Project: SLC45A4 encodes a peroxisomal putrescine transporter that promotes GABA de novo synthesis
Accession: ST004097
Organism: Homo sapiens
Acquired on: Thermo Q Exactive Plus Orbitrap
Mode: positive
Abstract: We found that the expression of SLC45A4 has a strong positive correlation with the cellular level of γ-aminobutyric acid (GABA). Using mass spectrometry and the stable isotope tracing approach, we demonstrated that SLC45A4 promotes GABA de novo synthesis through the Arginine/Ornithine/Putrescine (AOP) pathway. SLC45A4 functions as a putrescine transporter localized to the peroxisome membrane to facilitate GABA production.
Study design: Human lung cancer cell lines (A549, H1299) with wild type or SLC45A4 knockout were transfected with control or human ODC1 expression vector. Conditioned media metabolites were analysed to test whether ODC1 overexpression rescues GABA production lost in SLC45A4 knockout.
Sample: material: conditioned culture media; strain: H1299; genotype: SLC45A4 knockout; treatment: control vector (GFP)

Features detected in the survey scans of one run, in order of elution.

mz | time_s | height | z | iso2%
139.062 | 255 | 8.3e4 | - | -
567.884 | 255 | 7.5e4 | - | -
605.867 | 255 | 7.3e4 | - | -
611.943 | 255 | 7.0e4 | - | -
536.886 | 255 | 6.4e4 | - | -
322.213 | 255 | 6.4e4 | - | -
536.860 | 255 | 6.3e4 | - | -
244.264 | 255 | 6.3e4 | - | -
616.917 | 255 | 6.1e4 | - | -
589.964 | 255 | 6.1e4 | - | -
496.305 | 255 | 5.9e4 | - | -
619.883 | 255 | 5.5e4 | - | -
599.915 | 255 | 5.0e4 | - | -
548.879 | 255 | 4.9e4 | - | -
197.122 | 255 | 4.9e4 | - | -
560.897 | 255 | 4.8e4 | - | -
617.948 | 255 | 4.7e4 | - | -
641.933 | 255 | 4.7e4 | - | -
598.928 | 255 | 1.7e5 | - | -
104.074 | 255 | 1.6e5 | - | -
606.871 | 255 | 6.0e4 | - | -
573.912 | 255 | 5.9e4 | - | -
293.196 | 255 | 5.5e4 | - | -
75.101 | 255 | 4.6e4 | - | -
629.913 | 255 | 1.6e5 | - | -
353.117 | 255 | 1.6e5 | - | -
157.170 | 255 | 5.7e4 | - | -
232.023 | 255 | 4.8e4 | - | -
126.092 | 255 | 4.6e4 | - | -
558.877 | 256 | 5.8e4 | - | -
253.191 | 256 | 5.0e4 | - | -
402.117 | 256 | 4.9e4 | - | -
192.123 | 256 | 1.1e5 | - | -
249.073 | 256 | 7.2e4 | - | -
127.123 | 257 | 4.5e4 | - | -
402.234 | 257 | 9.0e4 | - | -
239.089 | 258 | 1.0e5 | - | -
127.062 | 258 | 5.2e4 | - | -
265.177 | 258 | 1.3e5 | - | -
172.058 | 258 | 8.6e4 | - | -
90.092 | 260 | 1.5e5 | - | -
399.178 | 260 | 1.3e5 | - | -
393.298 | 260 | 1.2e5 | - | -
101.071 | 261 | 2.1e5 | - | -
610.931 | 261 | 7.4e4 | - | -
591.938 | 261 | 1.6e5 | - | -
588.959 | 261 | 1.5e5 | - | -
574.912 | 261 | 1.4e5 | - | -
533.884 | 261 | 6.4e4 | - | -
605.867 | 261 | 6.0e4 | - | -
585.898 | 261 | 5.4e4 | - | -
580.909 | 261 | 5.2e4 | - | -
567.941 | 261 | 5.2e4 | - | -
555.866 | 261 | 1.5e5 | - | -
524.882 | 261 | 1.2e5 | - | -
478.862 | 261 | 4.6e4 | - | -
581.918 | 262 | 1.5e5 | - | -
615.899 | 262 | 8.3e4 | - | -
155.118 | 262 | 6.3e4 | - | -
539.900 | 262 | 5.6e4 | - | -
358.207 | 262 | 1.6e5 | - | -
247.227 | 262 | 6.0e4 | - | -
252.181 | 262 | 5.9e4 | - | -
238.165 | 262 | 5.5e4 | - | -
276.003 | 262 | 5.3e4 | - | -
221.140 | 262 | 1.0e5 | - | -
392.265 | 262 | 9.5e4 | - | -
222.149 | 262 | 5.3e4 | - | -
179.128 | 263 | 5.3e4 | - | -
100.087 | 263 | 8.4e4 | - | -
402.118 | 264 | 4.5e4 | - | -
437.291 | 264 | 4.6e4 | - | -
106.087 | 265 | 1.6e5 | - | -
169.127 | 265 | 5.9e4 | - | -
291.253 | 265 | 4.5e4 | - | -
103.087 | 265 | 1.0e5 | - | -
111.067 | 266 | 8.2e4 | - | -
264.144 | 266 | 6.0e4 | - | -
248.043 | 266 | 5.4e4 | - | -
219.110 | 266 | 1.0e5 | - | -
245.095 | 266 | 7.5e4 | - | -
474.249 | 266 | 6.8e4 | - | -
128.954 | 266 | 6.0e4 | - | -
441.298 | 266 | 4.6e4 | - | -
120.056 | 267 | 5.2e4 | - | -
598.911 | 267 | 5.2e4 | - | -
207.124 | 267 | 5.0e4 | - | -
181.134 | 267 | 6.6e4 | - | -
558.877 | 267 | 6.5e4 | - | -
538.879 | 267 | 6.2e4 | - | -
140.046 | 267 | 5.4e4 | - | -
191.128 | 267 | 4.5e4 | - | -
512.859 | 268 | 1.7e5 | - | -
591.938 | 268 | 1.6e5 | - | -
529.886 | 268 | 1.3e5 | - | -
555.924 | 268 | 1.2e5 | - | -
132.054 | 268 | 7.0e4 | - | -
536.859 | 268 | 6.7e4 | - | -
153.103 | 268 | 5.8e4 | - | -
551.875 | 268 | 5.5e4 | - | -
204.102 | 268 | 5.3e4 | - | -
577.923 | 268 | 5.1e4 | - | -
182.139 | 268 | 4.9e4 | - | -
541.851 | 268 | 4.8e4 | - | -
610.931 | 268 | 5.0e4 | - | -
493.321 | 268 | 9.2e4 | - | -
172.097 | 268 | 5.2e4 | - | -
183.077 | 269 | 6.6e4 | - | -
145.097 | 269 | 4.5e4 | - | -
167.013 | 269 | 1.3e5 | - | -
184.986 | 269 | 8.7e4 | - | -
194.147 | 269 | 7.3e4 | - | -
198.149 | 269 | 5.6e4 | - | -
207.159 | 270 | 1.0e5 | - | -
120.102 | 270 | 7.9e4 | - | -
167.118 | 270 | 7.2e4 | - | -
152.071 | 270 | 6.9e4 | - | -
101.060 | 270 | 6.9e4 | - | -
306.264 | 270 | 6.2e4 | - | -
297.155 | 270 | 4.9e4 | - | -
247.154 | 270 | 4.8e4 | - | -
115.095 | 270 | 4.7e4 | - | -
244.227 | 270 | 4.6e4 | - | -
163.133 | 270 | 1.3e5 | - | -
235.154 | 270 | 7.6e4 | - | -
198.186 | 270 | 6.9e4 | - | -
117.066 | 270 | 5.0e4 | - | -
112.113 | 270 | 5.0e4 | - | -
133.099 | 270 | 8.5e4 | - | -
168.077 | 270 | 6.3e4 | - | -
107.071 | 270 | 5.6e4 | - | -
179.057 | 270 | 4.7e4 | - | -
134.118 | 271 | 9.3e4 | - | -
158.191 | 271 | 5.0e4 | - | -
315.185 | 271 | 4.6e4 | - | -
284.186 | 271 | 9.2e4 | - | -
138.055 | 271 | 7.0e4 | - | -
146.165 | 271 | 6.8e4 | - | -
115.076 | 271 | 6.4e4 | - | -
192.138 | 271 | 6.3e4 | - | -
126.067 | 271 | 5.9e4 | - | -
278.212 | 271 | 5.9e4 | - | -
185.129 | 271 | 5.8e4 | - | -
156.102 | 271 | 5.8e4 | - | -
256.155 | 271 | 5.5e4 | - | -
168.138 | 271 | 5.4e4 | - | -
496.304 | 271 | 5.3e4 | - | -
226.144 | 271 | 7.9e4 | - | -
141.066 | 271 | 6.5e4 | - | -
264.254 | 271 | 6.2e4 | - | -
195.149 | 271 | 5.3e4 | - | -
167.107 | 271 | 4.9e4 | - | -
123.081 | 271 | 4.6e4 | - | -
219.175 | 271 | 4.5e4 | - | -
206.139 | 272 | 1.2e5 | - | -
135.003 | 272 | 1.1e5 | - | -
363.228 | 272 | 6.1e4 | - | -
175.108 | 272 | 5.8e4 | - | -
177.038 | 272 | 5.8e4 | - | -
184.133 | 272 | 5.3e4 | - | -
139.087 | 272 | 5.0e4 | - | -
226.180 | 272 | 2.0e5 | - | -
156.139 | 272 | 1.8e5 | - | -
84.056 | 272 | 8.5e4 | - | -
188.128 | 272 | 6.4e4 | - | -
209.129 | 272 | 6.3e4 | - | -
266.175 | 272 | 6.0e4 | - | -
153.077 | 272 | 5.3e4 | - | -
245.063 | 272 | 4.9e4 | - | -
200.128 | 272 | 1.2e5 | - | -
244.191 | 272 | 1.0e5 | - | -
174.149 | 272 | 6.4e4 | - | -
146.980 | 272 | 5.9e4 | - | -
228.196 | 272 | 5.4e4 | - | -
182.103 | 272 | 4.6e4 | - | -
74.061 | 272 | 4.5e4 | - | -
148.097 | 273 | 1.6e5 | - | -
200.201 | 273 | 6.1e4 | - | -
488.395 | 273 | 5.6e4 | - | -
295.159 | 273 | 5.2e4 | - | -
127.062 | 273 | 4.6e4 | - | -
324.275 | 273 | 4.4e4 | - | -
191.092 | 273 | 4.4e4 | - | -
185.081 | 273 | 6.7e4 | - | -
155.076 | 273 | 5.3e4 | - | -
222.113 | 273 | 4.6e4 | - | -
253.128 | 274 | 2.8e5 | - | -
158.118 | 274 | 9.4e4 | - | -
244.998 | 274 | 8.9e4 | - | -
235.118 | 274 | 7.7e4 | - | -
186.113 | 274 | 5.6e4 | - | -
256.264 | 274 | 5.2e4 | - | -
129.019 | 274 | 5.2e4 | - | -
146.081 | 274 | 4.8e4 | - | -
315.123 | 274 | 2.4e5 | - | -
538.895 | 274 | 2.4e5 | - | -
219.134 | 274 | 1.7e5 | - | -
252.171 | 274 | 7.9e4 | - | -
584.918 | 274 | 7.7e4 | - | -
680.480 | 274 | 6.6e4 | - | -
202.144 | 274 | 5.7e4 | - | -
138.066 | 274 | 5.0e4 | - | -
267.196 | 274 | 5.0e4 | - | -
512.860 | 274 | 4.9e4 | - | -
527.877 | 274 | 4.6e4 | - | -
291.253 | 274 | 4.6e4 | - | -
301.213 | 274 | 7.1e4 | - | -
88.040 | 274 | 6.4e4 | - | -
415.278 | 274 | 5.2e4 | - | -
521.868 | 274 | 5.0e4 | - | -
266.160 | 274 | 4.5e4 | - | -
238.180 | 275 | 7.5e4 | - | -
183.102 | 275 | 5.7e4 | - | -
601.945 | 275 | 5.5e4 | - | -
324.202 | 275 | 4.5e4 | - | -
542.894 | 275 | 6.9e4 | - | -
130.061 | 275 | 5.9e4 | - | -
437.291 | 275 | 5.8e4 | - | -
524.863 | 275 | 5.1e4 | - | -
237.144 | 275 | 1.1e5 | - | -
357.088 | 276 | 2.3e5 | - | -
379.070 | 276 | 6.8e4 | - | -
93.022 | 276 | 6.3e4 | - | -
243.064 | 276 | 6.0e4 | - | -
289.101 | 276 | 5.8e4 | - | -
257.100 | 276 | 2.1e5 | - | -
187.058 | 276 | 9.6e4 | - | -
180.102 | 276 | 7.8e4 | - | -
179.118 | 276 | 6.3e4 | - | -
316.126 | 276 | 5.2e4 | - | -
160.097 | 276 | 5.8e4 | - | -
232.023 | 276 | 4.7e4 | - | -
174.113 | 277 | 4.7e4 | - | -
400.254 | 277 | 5.1e4 | - | -
322.186 | 278 | 5.6e4 | - | -
234.170 | 278 | 5.5e4 | - | -
120.056 | 278 | 4.9e4 | - | -
548.365 | 278 | 4.7e4 | - | -
324.275 | 278 | 4.6e4 | - | -
584.918 | 278 | 6.9e4 | - | -
496.305 | 278 | 6.6e4 | - | -
254.124 | 278 | 6.2e4 | - | -
509.847 | 278 | 4.8e4 | - | -
119.086 | 278 | 4.7e4 | - | -
612.942 | 278 | 2.0e5 | 1 | -
478.861 | 278 | 1.3e5 | - | -
657.944 | 278 | 1.2e5 | - | -
605.867 | 278 | 1.1e5 | 1 | -
643.929 | 278 | 9.7e4 | - | -
573.912 | 278 | 9.6e4 | - | -
586.964 | 278 | 9.3e4 | - | -
581.899 | 278 | 7.8e4 | - | -
616.919 | 278 | 6.9e4 | - | -
601.947 | 278 | 5.2e4 | - | -
627.922 | 278 | 4.9e4 | - | -
488.395 | 278 | 4.8e4 | - | -
577.872 | 278 | 4.5e4 | - | -
581.919 | 279 | 2.3e5 | 1 | -
550.915 | 279 | 2.2e5 | - | -
586.907 | 279 | 1.4e5 | - | -
567.941 | 279 | 1.3e5 | - | -
595.915 | 279 | 1.2e5 | 1 | -
619.883 | 279 | 1.2e5 | - | -
562.895 | 279 | 1.1e5 | - | -
555.892 | 279 | 1.1e5 | - | -
533.886 | 279 | 9.9e4 | - | -
521.868 | 279 | 9.2e4 | - | -
567.901 | 279 | 6.1e4 | - | -
593.904 | 279 | 6.0e4 | - | -
556.886 | 279 | 5.5e4 | - | -
289.293 | 279 | 5.3e4 | - | -
672.410 | 279 | 4.4e4 | - | -
591.938 | 279 | 2.7e5 | 1 | 43
574.912 | 279 | 2.3e5 | 1 | -
610.931 | 279 | 1.0e5 | - | -
495.869 | 279 | 9.3e4 | - | -
512.896 | 279 | 7.8e4 | - | -
668.823 | 279 | 5.8e4 | - | -
644.952 | 279 | 4.6e4 | - | -
584.860 | 279 | 4.5e4 | - | -
388.212 | 279 | 4.5e4 | - | -
306.264 | 280 | 4.8e4 | - | -
226.129 | 282 | 1.9e5 | - | -
104.053 | 282 | 1.6e5 | - | -
220.118 | 283 | 1.6e5 | - | -
242.100 | 283 | 1.0e5 | - | -
276.003 | 283 | 5.5e4 | - | -
148.043 | 284 | 8.5e4 | - | -
152.054 | 284 | 1.7e5 | - | -
200.034 | 285 | 4.8e4 | - | -
335.182 | 286 | 8.7e4 | - | -
401.208 | 286 | 1.7e5 | - | -
102.038 | 287 | 1.2e5 | - | -
309.127 | 287 | 6.1e4 | - | -
397.081 | 287 | 5.3e4 | - | -
307.111 | 287 | 9.8e4 | - | -
133.983 | 288 | 1.5e5 | - | -
144.102 | 288 | 1.6e5 | - | -
591.938 | 289 | 1.5e5 | 1 | -
574.912 | 289 | 1.4e5 | - | -
610.932 | 289 | 6.8e4 | - | -
229.987 | 289 | 5.8e4 | - | -
577.913 | 289 | 4.6e4 | - | -
342.239 | 291 | 5.2e4 | - | -
402.212 | 295 | 4.7e4 | - | -
577.913 | 296 | 4.8e4 | - | -
574.912 | 296 | 1.6e5 | - | -
591.938 | 296 | 1.5e5 | - | -
533.886 | 296 | 6.1e4 | - | -
619.883 | 296 | 5.9e4 | - | -
595.914 | 296 | 5.5e4 | - | -
573.912 | 296 | 4.9e4 | - | -
536.885 | 296 | 4.4e4 | - | -
495.869 | 296 | 6.0e4 | - | -
567.942 | 296 | 5.7e4 | - | -
512.896 | 296 | 4.9e4 | - | -
593.938 | 296 | 4.7e4 | - | -
657.945 | 296 | 4.7e4 | - | -
140.068 | 297 | 6.2e4 | - | -
267.172 | 299 | 4.5e4 | - | -
363.228 | 300 | 4.6e4 | - | -
247.034 | 302 | 8.8e4 | - | -
264.061 | 302 | 9.1e4 | - | -
269.016 | 303 | 1.1e5 | - | -
249.050 | 303 | 1.5e5 | - | -
265.177 | 303 | 1.3e5 | - | -
199.073 | 303 | 4.8e4 | - | -
201.976 | 303 | 7.1e4 | - | -
591.938 | 304 | 1.3e5 | - | -
612.942 | 304 | 1.0e5 | - | -
600.923 | 304 | 7.9e4 | - | -
595.915 | 304 | 6.9e4 | - | -
523.863 | 304 | 6.5e4 | - | -
482.406 | 304 | 6.1e4 | - | -
403.102 | 304 | 5.8e4 | - | -
243.083 | 304 | 5.2e4 | - | -
206.078 | 304 | 4.9e4 | - | -
183.102 | 304 | 4.5e4 | - | -
595.935 | 304 | 2.2e5 | 1 | -
550.915 | 304 | 1.0e5 | - | -
573.912 | 304 | 5.7e4 | - | -
593.939 | 304 | 5.4e4 | - | -
270.074 | 304 | 4.9e4 | - | -
199.039 | 304 | 4.8e4 | - | -
540.891 | 304 | 2.4e5 | 1 | -
557.917 | 304 | 2.1e5 | - | -
574.912 | 304 | 1.4e5 | - | -
583.896 | 304 | 9.3e4 | - | -
619.883 | 304 | 9.1e4 | - | -
610.932 | 304 | 6.8e4 | - | -
478.860 | 304 | 6.4e4 | - | -
214.988 | 305 | 2.2e5 | - | -
588.959 | 305 | 1.6e5 | - | -
256.014 | 305 | 9.5e4 | - | -
564.891 | 305 | 8.5e4 | - | -
657.945 | 305 | 6.1e4 | - | -
567.942 | 305 | 6.1e4 | - | -
533.886 | 305 | 5.7e4 | - | -
512.896 | 305 | 5.6e4 | - | -
139.050 | 305 | 2.2e5 | - | -
402.117 | 305 | 7.0e4 | - | -
495.869 | 305 | 7.0e4 | - | -
668.823 | 305 | 5.2e4 | - | -
424.364 | 305 | 4.5e4 | - | -
304.285 | 305 | 7.4e4 | - | -
268.212 | 305 | 4.5e4 | - | -
232.023 | 306 | 6.6e4 | - | -
199.999 | 307 | 4.6e4 | - | -
195.186 | 307 | 4.5e4 | - | -
165.076 | 307 | 4.5e4 | - | -
237.169 | 307 | 4.5e4 | - | -
133.983 | 308 | 1.5e5 | - | -
227.992 | 308 | 1.4e5 | - | -
182.102 | 308 | 7.4e4 | - | -
229.987 | 308 | 5.0e4 | - | -
228.196 | 308 | 6.4e4 | - | -
279.074 | 308 | 4.9e4 | - | -
254.005 | 310 | 1.4e5 | - | -
230.989 | 310 | 1.0e5 | - | -
233.005 | 310 | 4.9e4 | - | -
182.978 | 310 | 2.3e5 | - | -
91.055 | 311 | 5.0e4 | - | -
183.085 | 311 | 2.6e5 | - | -
230.248 | 311 | 7.8e4 | - | -
250.058 | 311 | 4.7e4 | - | -
136.076 | 312 | 2.6e5 | - | -
165.055 | 312 | 2.4e5 | - | -
123.044 | 312 | 7.6e4 | - | -
259.105 | 312 | 6.2e4 | - | -
369.224 | 312 | 6.0e4 | - | -
570.940 | 312 | 5.1e4 | - | -
591.938 | 312 | 1.2e5 | - | -
574.912 | 312 | 1.1e5 | - | -
209.173 | 312 | 6.3e4 | - | -
550.914 | 312 | 5.9e4 | - | -
595.936 | 312 | 5.7e4 | - | -
598.915 | 312 | 4.6e4 | - | -
158.191 | 312 | 4.5e4 | - | -
252.189 | 312 | 7.1e4 | - | -
610.932 | 312 | 5.8e4 | - | -
